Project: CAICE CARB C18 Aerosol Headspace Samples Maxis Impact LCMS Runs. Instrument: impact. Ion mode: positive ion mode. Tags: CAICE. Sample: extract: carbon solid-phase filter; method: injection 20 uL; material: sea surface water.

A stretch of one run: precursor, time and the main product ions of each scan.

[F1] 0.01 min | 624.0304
331.9539 [13]; 393.9707 [28]; 413.9759 [16]; 415.9734 [15]; 455.9854 [21]; 475.9956 [30]; 477.9889 [35]; 540.0057 [103]; 541.0078 [15]; 558.0146 [35]; 622.0290 [999]; 624.0323 [19]

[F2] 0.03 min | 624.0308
289.9436 [12]; 331.9546 [16]; 351.9584 [13]; 393.9699 [33]; 413.9763 [18]; 415.9721 [22]; 455.9861 [24]; 475.9944 [27]; 477.9894 [38]; 540.0062 [121]; 541.0049 [16]; 558.0139 [35]; 622.0291 [999]; 624.0295 [25]

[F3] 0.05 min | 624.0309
331.9536 [15]; 351.9599 [13]; 393.9708 [30]; 413.9759 [20]; 415.9729 [17]; 455.9871 [24]; 475.9935 [29]; 477.9886 [49]; 540.0049 [115]; 541.0073 [14]; 558.0149 [38]; 622.0295 [999]; 624.0275 [18]

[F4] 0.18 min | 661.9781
277.9707 [110]; 332.9800 [118]; 432.4402 [118]; 438.7818 [118]; 441.8904 [110]; 475.9808 [113]; 477.9921 [140]; 502.7677 [105]; 534.9825 [145]; 540.0029 [113]; 555.7438 [108]; 565.7120 [113]; 584.8125 [118]; 622.0267 [999]

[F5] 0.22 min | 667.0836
168.0132 [26]; 290.9318 [29]; 333.9602 [25]; 411.9711 [28]; 478.0080 [32]; 478.9742 [40]; 498.9178 [25]; 540.0033 [109]; 558.0160 [24]; 619.2694 [24]; 622.0276 [999]; 623.0280 [142]; 624.0460 [41]; 629.0162 [24]

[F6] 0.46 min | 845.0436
132.0652 [131]; 158.9649 [109]; 163.0042 [128]; 224.0246 [999]; 224.0599 [150]; 225.0249 [118]; 226.0194 [234]; 227.0253 [227]; 242.0310 [111]; 350.9222 [104]; 354.9830 [113]; 365.3036 [109]; 638.9694 [101]; 699.8216 [111]

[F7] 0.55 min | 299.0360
45.9235 [43]; 83.0274 [39]; 182.9807 [38]; 184.2042 [45]; 198.9934 [999]; 199.9984 [96]; 200.9915 [383]; 206.1735 [50]; 208.9909 [790]; 209.1881 [49]; 209.9905 [44]; 210.9859 [318]; 211.9948 [42]; 299.0365 [100]

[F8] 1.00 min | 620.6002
289.9443 [65]; 331.9541 [102]; 351.9614 [77]; 373.9646 [84]; 393.9706 [225]; 395.9655 [69]; 413.9771 [171]; 415.9711 [138]; 455.9854 [189]; 475.9932 [244]; 477.9891 [426]; 540.0049 [999]; 541.0067 [107]; 558.0144 [301]

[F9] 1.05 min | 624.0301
331.9539 [18]; 351.9592 [11]; 393.9711 [45]; 413.9765 [22]; 415.9727 [18]; 455.9883 [28]; 475.9962 [29]; 477.9889 [57]; 540.0057 [126]; 541.0058 [12]; 558.0153 [34]; 622.0291 [999]; 624.0309 [20]

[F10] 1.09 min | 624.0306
269.9390 [11]; 331.9539 [16]; 393.9702 [28]; 413.9773 [21]; 415.9711 [17]; 455.9879 [24]; 475.9915 [36]; 477.9884 [39]; 540.0048 [118]; 541.0082 [20]; 558.0150 [35]; 622.0285 [999]; 624.0325 [21]

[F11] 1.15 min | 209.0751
56.8950 [82]; 104.0488 [99]; 120.0829 [88]; 129.0478 [105]; 130.0142 [80]; 131.0616 [999]; 132.0625 [157]; 132.9596 [197]; 133.0841 [71]; 135.0435 [80]; 165.1387 [65]; 207.1019 [65]

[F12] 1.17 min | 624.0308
331.9556 [17]; 393.9699 [32]; 413.9781 [18]; 415.9719 [19]; 455.9875 [33]; 457.9875 [11]; 475.9916 [23]; 477.9896 [46]; 540.0048 [122]; 541.0067 [16]; 558.0151 [42]; 622.0286 [999]; 624.0317 [19]

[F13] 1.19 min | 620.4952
290.9333 [60]; 331.9510 [74]; 333.9495 [61]; 351.9646 [88]; 353.9575 [62]; 393.9703 [250]; 413.9775 [134]; 415.9708 [138]; 455.9847 [187]; 475.9934 [194]; 477.9893 [368]; 540.0027 [999]; 541.0063 [96]; 558.0150 [363]

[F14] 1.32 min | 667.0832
123.9975 [38]; 185.0792 [55]; 272.9442 [42]; 332.9978 [42]; 422.8914 [39]; 478.0128 [101]; 540.0083 [84]; 558.0169 [67]; 613.7296 [46]; 621.8959 [45]; 622.0241 [999]; 622.1496 [65]; 623.0333 [130]; 624.0408 [61]

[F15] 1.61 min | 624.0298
289.9428 [14]; 331.9546 [20]; 351.9598 [14]; 393.9715 [37]; 413.9765 [18]; 415.9725 [23]; 455.9872 [29]; 475.9927 [34]; 477.9879 [49]; 540.0053 [134]; 541.0074 [24]; 558.0159 [40]; 622.0288 [999]; 624.0298 [18]

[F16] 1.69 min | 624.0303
289.9440 [13]; 331.9549 [17]; 393.9706 [26]; 413.9777 [15]; 415.9738 [18]; 455.9861 [26]; 475.9911 [22]; 477.9880 [45]; 540.0054 [112]; 541.0067 [17]; 558.0150 [32]; 622.0286 [999]; 624.0284 [23]

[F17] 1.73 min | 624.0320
331.9547 [12]; 393.9709 [27]; 413.9744 [14]; 415.9709 [12]; 455.9867 [27]; 475.9941 [30]; 477.9879 [45]; 540.0056 [100]; 541.0092 [15]; 558.0162 [40]; 622.0287 [999]; 624.0333 [19]

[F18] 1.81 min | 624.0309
289.9435 [10]; 331.9554 [16]; 393.9709 [28]; 413.9778 [16]; 415.9740 [17]; 455.9876 [25]; 457.9824 [10]; 475.9919 [22]; 477.9897 [41]; 540.0054 [122]; 541.0057 [13]; 558.0154 [36]; 622.0289 [999]; 624.0328 [22]

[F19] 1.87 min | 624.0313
331.9567 [16]; 351.9599 [14]; 393.9711 [27]; 413.9767 [22]; 415.9725 [19]; 455.9885 [26]; 475.9931 [24]; 477.9894 [46]; 540.0062 [122]; 541.0088 [19]; 558.0157 [42]; 622.0291 [999]; 624.0322 [21]

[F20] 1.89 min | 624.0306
331.9554 [17]; 351.9607 [15]; 393.9717 [35]; 413.9778 [28]; 415.9723 [24]; 455.9876 [30]; 457.9824 [12]; 475.9924 [32]; 477.9894 [49]; 540.0056 [136]; 541.0096 [21]; 558.0155 [42]; 622.0293 [999]; 624.0338 [19]

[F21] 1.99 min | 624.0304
331.9554 [13]; 351.9618 [10]; 393.9705 [30]; 413.9769 [20]; 415.9725 [15]; 455.9873 [27]; 475.9944 [32]; 477.9885 [47]; 540.0049 [114]; 541.0061 [13]; 558.0137 [43]; 622.0287 [999]; 624.0323 [20]

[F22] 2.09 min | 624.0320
351.9624 [16]; 393.9718 [27]; 413.9751 [15]; 415.9702 [20]; 455.9864 [23]; 475.9927 [23]; 477.9893 [47]; 540.0047 [109]; 541.0068 [19]; 558.0162 [36]; 622.0282 [999]; 624.0297 [22]

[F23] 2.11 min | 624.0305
331.9537 [12]; 351.9587 [12]; 393.9709 [33]; 413.9784 [23]; 415.9737 [17]; 455.9844 [27]; 457.9825 [13]; 475.9922 [26]; 477.9880 [44]; 540.0044 [114]; 541.0093 [14]; 558.0159 [37]; 622.0282 [999]; 624.0312 [26]

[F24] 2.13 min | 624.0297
289.9470 [12]; 331.9538 [13]; 351.9596 [15]; 393.9699 [29]; 413.9754 [18]; 415.9732 [19]; 455.9851 [25]; 475.9943 [23]; 477.9873 [46]; 540.0046 [124]; 541.0060 [24]; 558.0149 [35]; 622.0281 [999]; 624.0300 [25]

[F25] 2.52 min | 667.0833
240.9821 [65]; 289.9492 [50]; 428.2326 [50]; 431.7788 [54]; 472.9401 [55]; 475.8723 [58]; 506.8421 [50]; 540.0123 [184]; 542.0471 [54]; 555.7061 [54]; 622.0260 [999]; 622.3466 [61]; 623.0255 [232]; 624.0292 [104]

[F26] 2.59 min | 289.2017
132.0673 [114]; 133.0796 [119]; 145.0672 [112]; 172.8181 [126]; 173.1137 [147]; 215.1542 [363]; 243.1522 [985]; 243.2903 [140]; 244.1500 [314]; 255.1491 [254]; 260.1767 [999]; 261.1770 [380]; 271.1470 [114]; 289.2025 [603]

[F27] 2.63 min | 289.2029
123.0803 [120]; 131.0606 [133]; 132.0692 [139]; 145.0764 [154]; 183.0892 [112]; 197.8278 [87]; 213.1370 [193]; 215.1569 [179]; 243.1499 [999]; 244.1508 [107]; 253.1333 [70]; 255.1535 [521]; 260.1776 [372]; 289.2018 [129]

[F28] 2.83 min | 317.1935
132.0707 [174]; 145.0807 [311]; 173.0665 [234]; 192.1108 [138]; 215.1577 [263]; 227.1557 [198]; 243.1505 [912]; 254.1614 [261]; 255.1509 [408]; 260.1787 [721]; 272.1773 [311]; 289.2048 [999]; 300.1748 [239]; 317.1977 [488]

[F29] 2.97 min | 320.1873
162.0968 [107]; 191.9291 [95]; 236.1234 [109]; 248.1109 [117]; 250.0831 [107]; 268.9740 [103]; 269.2545 [123]; 274.1384 [123]; 283.1465 [99]; 289.1541 [105]; 290.1443 [111]; 291.1609 [999]; 292.1648 [233]; 318.1697 [109]

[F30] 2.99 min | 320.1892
104.9913 [121]; 166.0857 [137]; 186.1142 [123]; 187.0878 [114]; 216.9168 [109]; 221.0804 [149]; 235.1051 [116]; 248.1122 [215]; 275.1169 [109]; 275.1408 [128]; 291.1609 [999]; 292.1656 [201]; 303.1525 [121]; 304.1066 [111]
